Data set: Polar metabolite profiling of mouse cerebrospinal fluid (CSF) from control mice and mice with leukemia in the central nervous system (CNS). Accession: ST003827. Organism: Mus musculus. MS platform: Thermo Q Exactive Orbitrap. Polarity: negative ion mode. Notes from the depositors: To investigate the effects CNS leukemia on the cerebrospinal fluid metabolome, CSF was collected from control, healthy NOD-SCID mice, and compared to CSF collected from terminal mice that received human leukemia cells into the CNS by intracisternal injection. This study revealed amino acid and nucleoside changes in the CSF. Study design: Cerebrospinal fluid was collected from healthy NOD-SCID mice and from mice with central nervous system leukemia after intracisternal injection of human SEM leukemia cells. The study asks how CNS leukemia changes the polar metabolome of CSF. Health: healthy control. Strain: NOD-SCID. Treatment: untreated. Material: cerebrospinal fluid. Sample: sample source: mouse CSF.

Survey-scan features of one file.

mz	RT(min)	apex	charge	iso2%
318.987	8.48	5.1e5	-	-
317.052	8.48	5.0e5	-	-
253.035	8.48	4.5e5	-	-
349.040	8.51	4.5e6	-	-
134.987	8.51	3.2e6	-	-
103.007	8.51	2.1e6	-	-
162.969	8.51	2.1e6	-	-
214.956	8.51	1.7e6	-	-
337.089	8.51	1.3e6	-	-
367.100	8.51	8.2e5	-	-
351.055	8.51	8.0e5	-	-
301.067	8.51	7.1e5	-	-
365.013	8.51	7.1e5	-	-
307.025	8.51	6.9e5	-	-
396.971	8.51	6.2e5	-	-
333.083	8.51	6.0e5	-	-
485.064	8.51	5.4e5	-	-
264.061	8.51	4.9e5	-	-
135.021	8.54	3.2e6	-	-
316.991	8.54	2.4e6	1	-
506.981	8.54	2.3e6	1	-
246.062	8.54	2.3e6	-	-
216.954	8.54	1.5e6	-	-
339.064	8.54	1.4e6	-	-
343.034	8.54	1.4e6	-	-
293.069	8.54	1.2e6	-	-
102.976	8.54	9.3e5	-	-
517.051	8.54	8.2e5	-	-
340.078	8.54	8.1e5	-	-
461.062	8.54	8.0e5	-	-
241.035	8.54	6.8e5	-	-
455.117	8.54	6.2e5	-	-
489.057	8.56	8.8e5	-	-
229.977	8.56	3.7e6	-	-
355.052	8.56	3.5e6	-	-
135.019	8.56	3.4e6	-	-
105.008	8.56	2.7e6	-	-
353.019	8.56	2.7e6	-	-
394.009	8.56	2.1e6	-	-
418.996	8.56	2.1e6	-	-
343.052	8.56	2.0e6	-	-
325.024	8.56	1.8e6	-	-
315.094	8.56	1.6e6	-	-
331.088	8.56	1.3e6	-	-
249.026	8.56	1.1e6	-	-
374.113	8.56	8.4e5	1	-
292.087	8.56	7.9e5	-	-
355.069	8.56	7.3e5	-	-
315.036	8.56	7.2e5	-	-
345.068	8.56	7.0e5	-	-
318.084	8.56	5.9e5	-	-
295.013	8.58	5.0e6	1	-
515.035	8.58	4.0e6	-	-
431.051	8.58	3.1e6	1	-
371.010	8.58	1.2e6	-	-
272.071	8.59	1.7e6	1	-
215.068	8.59	1.5e6	-	-
338.078	8.59	1.5e6	-	-
391.001	8.59	1.1e6	-	-
202.072	8.59	1.0e6	-	-
475.076	8.59	8.8e5	-	-
253.047	8.59	8.4e5	-	-
287.041	8.59	8.2e5	-	-
275.054	8.59	7.8e5	-	-
230.067	8.59	7.3e5	-	-
356.055	8.59	6.2e5	-	-
238.049	8.59	6.2e5	-	-
312.072	8.59	6.0e5	-	-
334.078	8.59	5.8e5	-	-
321.046	8.62	5.2e6	-	-
155.012	8.62	4.8e6	-	-
163.035	8.62	3.1e6	-	-
197.808	8.62	2.0e6	-	-
503.070	8.62	1.5e6	1	-
219.051	8.62	1.4e6	-	-
250.057	8.62	1.1e6	-	-
351.003	8.62	1.1e6	-	-
302.052	8.62	1.1e6	-	-
301.078	8.62	1.0e6	-	-
531.066	8.62	8.4e5	1	-
331.077	8.62	8.1e5	-	-
135.246	8.62	7.3e5	-	-
327.037	8.62	6.8e5	-	-
364.059	8.62	6.8e5	-	-
350.054	8.62	6.4e5	-	-
273.062	8.62	6.4e5	-	-
322.078	8.62	6.1e5	-	-
269.030	8.62	6.0e5	-	-
325.067	8.62	5.8e5	-	-
306.083	8.62	5.1e5	-	-
324.066	8.64	1.3e6	-	-
262.057	8.64	1.7e6	-	-
325.059	8.64	1.5e6	-	-
351.093	8.64	1.5e6	-	-
286.057	8.64	1.0e6	-	-
189.041	8.64	1.0e6	-	-
387.057	8.64	9.0e5	-	-
257.031	8.64	8.8e5	-	-
275.013	8.64	8.7e5	-	-
276.073	8.64	7.4e5	-	-
381.079	8.64	6.0e5	-	-
323.088	8.64	5.9e5	-	-
307.067	8.66	2.3e6	-	-
249.042	8.66	1.7e6	-	-
347.062	8.66	1.2e6	-	-
229.036	8.66	9.0e5	-	-
134.989	8.67	2.6e6	-	-
279.069	8.67	2.0e6	-	-
118.015	8.67	1.8e6	-	-
218.032	8.67	1.7e6	-	-
277.038	8.67	1.4e6	-	-
326.073	8.67	1.2e6	-	-
261.073	8.67	1.1e6	-	-
377.073	8.67	1.0e6	-	-
226.018	8.67	9.7e5	-	-
232.046	8.67	9.6e5	-	-
249.062	8.67	9.1e5	-	-
322.048	8.67	8.1e5	-	-
401.073	8.67	7.0e5	-	-
236.078	8.67	6.8e5	-	-
376.050	8.67	6.2e5	-	-
276.041	8.67	6.1e5	-	-
343.089	8.67	5.8e5	-	-
304.048	8.67	4.9e5	-	-
88.988	8.70	4.4e6	-	-
311.062	8.70	4.0e6	1	-
191.039	8.70	3.7e6	-	-
323.079	8.70	3.6e6	-	-
279.037	8.70	2.2e6	-	-
322.086	8.70	1.8e6	-	-
283.056	8.70	1.3e6	-	-
169.992	8.70	1.2e6	-	-
354.068	8.70	1.2e6	-	-
467.085	8.70	1.1e6	-	-
320.063	8.70	1.1e6	-	-
391.069	8.70	1.1e6	-	-
192.052	8.70	1.0e6	-	-
376.061	8.70	1.0e6	-	-
305.016	8.70	9.0e5	-	-
307.034	8.70	8.8e5	-	-
317.071	8.70	8.6e5	-	-
514.051	8.70	7.9e5	-	-
171.030	8.70	7.4e5	-	-
433.099	8.70	7.4e5	-	-
286.003	8.70	6.2e5	-	-
348.056	8.70	6.0e5	-	-
352.078	8.70	5.8e5	-	-
354.057	8.70	5.7e5	-	-
244.046	8.70	5.2e5	-	-
542.044	8.70	4.7e5	-	-
224.941	8.71	4.6e6	-	-
316.068	8.72	5.0e6	-	-
160.025	8.72	4.1e6	-	-
282.055	8.72	3.7e6	-	-
309.082	8.72	3.1e6	1	-
409.080	8.72	2.4e6	-	-
334.058	8.72	2.1e6	-	-
469.030	8.72	1.7e6	1	-
157.009	8.72	1.6e6	-	-
380.073	8.72	1.4e6	-	-
495.080	8.72	1.3e6	-	-
237.050	8.72	1.1e6	-	-
497.024	8.72	1.1e6	-	-
353.090	8.72	1.0e6	-	-
318.036	8.72	8.6e5	-	-
255.028	8.72	7.7e5	-	-
388.058	8.72	7.1e5	-	-
493.100	8.72	7.0e5	-	-
364.070	8.72	6.6e5	-	-
289.056	8.72	6.5e5	-	-
425.075	8.72	6.3e5	-	-
318.083	8.72	6.2e5	-	-
378.049	8.72	5.7e5	-	-
352.056	8.72	5.6e5	-	-
463.090	8.72	5.0e5	-	-
261.026	8.72	4.8e5	-	-
378.085	8.72	4.8e5	-	-
466.088	8.72	4.5e5	-	-
375.999	8.74	2.3e6	1	-
362.054	8.74	2.3e6	1	-
288.041	8.74	2.2e6	-	-
381.068	8.74	2.0e6	-	-
453.106	8.74	7.9e5	-	-
351.074	8.75	4.9e6	-	-
88.040	8.75	4.9e6	-	-
378.073	8.75	4.1e6	-	-
316.036	8.75	2.4e6	-	-
423.096	8.75	2.4e6	1	-
479.085	8.75	2.2e6	-	-
144.007	8.75	2.1e6	-	-
193.035	8.75	2.1e6	-	-
350.079	8.75	2.0e6	-	-
331.068	8.75	1.7e6	-	-
465.070	8.75	1.4e6	1	-
361.058	8.75	1.1e6	-	-
289.029	8.75	1.1e6	-	-
491.086	8.75	9.7e5	-	-
449.075	8.75	8.8e5	-	-
408.084	8.75	8.6e5	-	-
339.058	8.75	8.4e5	-	-
